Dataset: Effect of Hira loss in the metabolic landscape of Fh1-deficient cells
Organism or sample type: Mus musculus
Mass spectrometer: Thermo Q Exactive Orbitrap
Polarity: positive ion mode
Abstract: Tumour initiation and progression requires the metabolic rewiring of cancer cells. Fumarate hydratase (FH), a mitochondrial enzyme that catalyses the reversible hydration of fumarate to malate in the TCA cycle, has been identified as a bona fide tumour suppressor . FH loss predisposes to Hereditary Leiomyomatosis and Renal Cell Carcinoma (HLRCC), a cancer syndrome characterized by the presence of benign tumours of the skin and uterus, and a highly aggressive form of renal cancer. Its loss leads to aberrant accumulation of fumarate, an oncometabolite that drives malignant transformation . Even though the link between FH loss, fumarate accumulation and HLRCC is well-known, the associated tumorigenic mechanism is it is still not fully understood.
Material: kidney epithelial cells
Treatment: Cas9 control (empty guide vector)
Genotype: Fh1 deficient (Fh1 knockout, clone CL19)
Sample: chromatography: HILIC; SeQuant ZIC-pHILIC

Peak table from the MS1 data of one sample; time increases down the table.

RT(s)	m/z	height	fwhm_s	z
455	200.112	2.9e5	6	-
456	292.035	2.1e5	6	-
457	323.174	1.0e6	59	-
457	288.143	5.0e5	59	-
457	188.092	2.4e5	17	-
457	171.096	2.4e5	26	-
457	402.159	2.4e5	19	-
458	228.123	6.1e5	85	-
458	212.076	5.2e5	42	-
458	232.117	3.9e5	59	-
458	156.102	2.9e5	15	-
458	249.123	2.7e5	10	-
458	250.988	2.5e5	5	-
458	153.066	2.2e5	21	-
458	149.071	2.0e5	27	-
458	388.196	2.0e5	17	-
460	383.217	2.4e6	88	1
460	123.055	1.2e6	59	-
460	186.221	5.3e5	62	-
460	395.132	5.0e5	13	-
460	428.274	3.7e5	30	-
460	183.101	2.9e5	5	-
460	285.181	2.5e5	7	-
460	248.169	2.5e5	7	-
460	134.081	2.4e5	6	-
460	318.154	2.3e5	20	-
460	228.195	2.3e5	22	-
460	398.195	2.2e5	6	-
461	313.175	6.9e5	62	-
461	98.983	3.8e5	28	-
461	336.180	3.1e5	56	-
461	240.142	2.2e5	8	-
461	243.108	2.0e5	13	-
462	79.021	2.1e6	19	-
462	88.076	2.0e6	22	-
462	416.155	8.6e5	17	-
462	606.220	3.6e5	12	-
462	370.233	3.0e5	59	-
462	114.055	2.8e5	15	-
462	212.127	2.7e5	21	-
462	294.133	2.0e5	21	-
463	147.022	3.8e5	12	-
463	308.196	2.3e5	29	-
464	149.023	6.5e5	65	-
464	157.097	5.9e5	71	-
464	346.031	4.9e5	63	-
464	261.159	3.6e5	21	-
464	520.129	3.5e5	16	-
464	185.092	3.3e5	49	-
464	210.113	2.2e5	13	-
465	116.070	8.7e5	22	-
465	414.259	4.4e5	34	-
465	244.118	3.9e5	67	-
465	145.097	2.6e5	28	-
465	374.062	2.6e5	15	-
465	326.159	2.2e5	15	-
465	184.097	2.2e5	16	-
467	167.081	2.0e5	23	-
468	148.097	1.1e6	19	-
468	98.984	4.9e5	29	-
468	89.071	3.1e5	29	-
469	274.187	8.6e5	22	-
469	306.129	5.9e5	16	-
469	226.107	4.3e5	53	-
469	403.230	4.0e5	13	-
469	244.190	2.2e5	13	-
470	343.186	2.0e5	8	-
471	130.086	5.2e5	53	-
471	331.201	4.5e5	20	-
471	212.060	3.4e5	9	-
471	275.258	3.1e5	20	-
471	200.173	2.4e5	9	-
471	207.065	2.1e5	6	-
471	212.131	2.1e5	9	-
472	401.247	5.7e5	63	1
472	279.159	5.7e5	86	-
472	612.181	2.2e5	12	-
472	197.090	2.1e5	7	-
474	74.097	1.2e6	38	-
474	386.195	4.9e5	14	-
474	230.113	4.2e5	20	-
474	377.140	3.9e5	14	-
474	372.065	2.2e5	38	-
474	238.165	2.1e5	8	-
475	198.089	2.2e6	21	-
475	129.102	2.9e5	22	-
475	126.074	2.4e5	36	-
475	249.123	2.2e5	13	-
476	90.091	2.1e6	28	1
476	79.021	1.9e6	13	-
476	140.011	3.6e5	60	-
476	172.110	2.5e5	10	-
476	212.121	2.3e5	15	-
477	409.176	2.9e5	17	-
477	224.092	2.4e5	15	-
477	302.138	2.1e5	28	-
478	132.065	6.1e5	28	-
478	401.194	4.1e5	50	-
478	271.165	2.8e5	29	-
479	240.170	2.3e5	35	-
